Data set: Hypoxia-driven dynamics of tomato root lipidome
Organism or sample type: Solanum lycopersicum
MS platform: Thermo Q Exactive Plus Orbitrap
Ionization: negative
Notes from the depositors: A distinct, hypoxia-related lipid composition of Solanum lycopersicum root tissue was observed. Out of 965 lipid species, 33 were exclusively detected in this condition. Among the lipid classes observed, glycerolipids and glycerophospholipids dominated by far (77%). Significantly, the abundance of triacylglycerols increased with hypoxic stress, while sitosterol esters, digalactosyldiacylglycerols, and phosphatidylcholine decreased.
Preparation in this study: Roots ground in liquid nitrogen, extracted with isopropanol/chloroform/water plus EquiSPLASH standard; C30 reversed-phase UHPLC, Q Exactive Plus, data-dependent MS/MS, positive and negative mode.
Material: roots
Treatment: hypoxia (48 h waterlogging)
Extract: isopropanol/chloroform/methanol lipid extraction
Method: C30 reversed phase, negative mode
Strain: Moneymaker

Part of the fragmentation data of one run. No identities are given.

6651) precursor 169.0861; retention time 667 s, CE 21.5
61.8955 3
63.8920 4
71.0485 10
97.0642 9
122.9388 4
125.0595 9
125.0959 100
169.0861 49

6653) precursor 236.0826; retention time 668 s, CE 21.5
69.0980 100
91.9299 14
95.8663 4
103.9186 12
145.9295 7
146.9374 6
174.0087 13
176.0244 29
178.0399 45
236.0833 6

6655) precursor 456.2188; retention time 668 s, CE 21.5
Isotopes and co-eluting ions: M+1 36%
75.1033 8
99.9243 54
100.9321 13
115.9194 49
133.8854 8
144.9224 43
304.7532 8
411.2207 100

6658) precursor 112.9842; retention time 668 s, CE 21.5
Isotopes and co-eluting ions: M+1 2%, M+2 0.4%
68.9942 100
112.9842 10

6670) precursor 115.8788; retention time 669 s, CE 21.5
70.5431 12
99.9243 100
115.8781 7

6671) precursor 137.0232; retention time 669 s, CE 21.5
51.9886 13
83.0182 13
93.0332 78
94.0150 13
100.9462 13
108.0198 18
137.0230 100

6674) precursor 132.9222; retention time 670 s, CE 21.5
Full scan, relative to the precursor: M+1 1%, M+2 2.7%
100.9322 8
115.9193 100
116.9196 4
132.9221 21

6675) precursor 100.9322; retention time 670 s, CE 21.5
99.9243 29
100.8966 1
100.9024 1
100.9246 27
100.9322 100
100.9650 1
101.0227 1

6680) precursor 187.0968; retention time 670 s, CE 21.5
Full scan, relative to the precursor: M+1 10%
59.0124 3
64.0065 1
97.9294 2
99.9242 4
103.9651 2
113.9250 3
115.9193 2
116.9269 2
125.0958 45
126.0991 2
142.8972 8
143.8979 10
158.8922 13
159.8928 18
169.0859 2
187.0968 100

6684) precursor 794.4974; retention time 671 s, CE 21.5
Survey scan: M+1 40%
120.0890 6
191.9636 6
206.2575 6
277.2170 87
279.2333 96
371.4052 6
534.2861 6
794.4968 100

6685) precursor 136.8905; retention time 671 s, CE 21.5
93.0332 51
136.8905 100

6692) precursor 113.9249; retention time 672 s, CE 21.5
59.0487 3
68.9942 83
69.9976 72
97.9297 11
113.9249 100

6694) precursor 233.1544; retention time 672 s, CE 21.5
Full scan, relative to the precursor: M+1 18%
83.0486 1
100.9247 1
129.0170 1
188.9415 1
216.1269 1
233.1541 100

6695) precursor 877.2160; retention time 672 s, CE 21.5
70.9298 2
70.9317 4
70.9355 12
70.9388 3
74.9894 3
91.0206 100
96.9588 6
136.9184 2
149.0090 3
165.0399 89
174.1098 2
182.8693 3
223.0278 93
239.0591 71
239.0820 5
297.0482 14
313.0777 7
386.9849 3

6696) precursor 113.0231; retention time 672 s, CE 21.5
68.9942 100

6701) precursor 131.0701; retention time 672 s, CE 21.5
52.9502 10
85.0641 25
87.0436 63
93.9874 10
99.9241 37
109.1407 12
113.9249 100
131.0695 54

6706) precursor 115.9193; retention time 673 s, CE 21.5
99.9243 11
115.9193 100

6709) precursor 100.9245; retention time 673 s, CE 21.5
65.9168 2
100.9246 100

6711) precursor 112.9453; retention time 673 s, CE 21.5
68.9942 100

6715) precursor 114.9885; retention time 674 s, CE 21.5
53.0120 3
68.9942 28
69.0609 73
71.0487 3
97.9297 10
99.9243 100
114.9881 6

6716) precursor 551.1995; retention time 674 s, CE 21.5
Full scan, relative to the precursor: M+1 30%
56.0431 4
68.9943 7
112.9842 100
496.4443 5

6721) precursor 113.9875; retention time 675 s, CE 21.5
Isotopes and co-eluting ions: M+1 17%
57.0329 3
59.0485 4
59.0566 3
68.9942 100
69.9976 91
97.9299 14
113.9874 15

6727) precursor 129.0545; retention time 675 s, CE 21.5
68.9828 27
84.9835 67
85.0279 100
99.9241 49

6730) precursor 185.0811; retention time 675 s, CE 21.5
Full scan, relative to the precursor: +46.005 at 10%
58.0379 7
74.0014 7
123.0801 12
125.0959 17
140.8986 68
141.0908 94
156.8940 100
174.8458 8
185.0812 70

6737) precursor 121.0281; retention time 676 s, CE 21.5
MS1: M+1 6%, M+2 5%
57.9369 2
94.0281 6
121.0282 100

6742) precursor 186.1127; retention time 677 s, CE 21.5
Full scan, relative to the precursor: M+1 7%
59.8989 3
67.1010 3
125.0959 61
142.8971 10
158.8921 15
186.1126 100

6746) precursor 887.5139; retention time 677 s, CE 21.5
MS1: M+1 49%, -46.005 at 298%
68.9942 15
112.9842 100

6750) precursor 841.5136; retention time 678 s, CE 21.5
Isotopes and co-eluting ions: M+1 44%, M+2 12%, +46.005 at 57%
61.9868 2
539.1180 1
841.5139 100

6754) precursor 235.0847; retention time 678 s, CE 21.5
87.9241 22
89.9242 30
90.9321 58
102.9321 36
103.9185 25
125.1340 20
145.0158 95
146.9587 100
173.0112 33

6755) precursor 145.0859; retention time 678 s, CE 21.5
83.0487 7
99.0799 3
99.9243 3
100.9322 42
101.0593 8
101.9322 4
115.9193 100
116.9193 12
116.9272 3
145.0858 6

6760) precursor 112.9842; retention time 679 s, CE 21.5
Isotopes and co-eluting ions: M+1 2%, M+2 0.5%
68.9942 100
112.9842 9

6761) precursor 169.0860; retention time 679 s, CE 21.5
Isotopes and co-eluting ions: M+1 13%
71.0488 8
97.0643 6
125.0590 7
125.0958 100
169.0859 42

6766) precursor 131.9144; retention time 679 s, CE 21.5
97.2659 7
99.9243 7
100.9324 7
115.9193 100

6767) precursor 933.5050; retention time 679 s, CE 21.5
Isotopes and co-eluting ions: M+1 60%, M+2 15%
72.0758 3
91.0913 3
100.9319 20
115.9194 57
158.9745 100
219.2761 7
369.8649 3
499.8926 3
547.9287 4
922.7157 4
928.6033 4

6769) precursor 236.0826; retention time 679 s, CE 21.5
79.9698 11
91.9299 20
103.9189 23
107.9250 13
122.8354 8
174.0087 30
176.0247 72
178.0399 100
236.0831 20

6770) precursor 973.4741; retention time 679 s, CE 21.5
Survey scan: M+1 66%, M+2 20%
90.9320 19
91.9299 13
109.9409 4
146.9224 30
147.9198 20
148.9376 6
149.9357 100
192.9284 22
193.9259 82
573.4100 3
965.7988 3

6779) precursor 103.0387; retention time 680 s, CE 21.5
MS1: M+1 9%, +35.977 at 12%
57.0331 100
59.0488 30
69.9623 11
100.9249 15
103.0384 54

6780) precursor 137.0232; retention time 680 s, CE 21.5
53.0712 16
93.0332 57
103.0807 14
137.0231 100

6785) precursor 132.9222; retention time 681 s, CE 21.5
100.9322 6
115.9193 100
116.9193 4
132.9222 19

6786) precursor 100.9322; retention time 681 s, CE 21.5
99.9243 36
100.9246 30
100.9321 100
101.0232 1
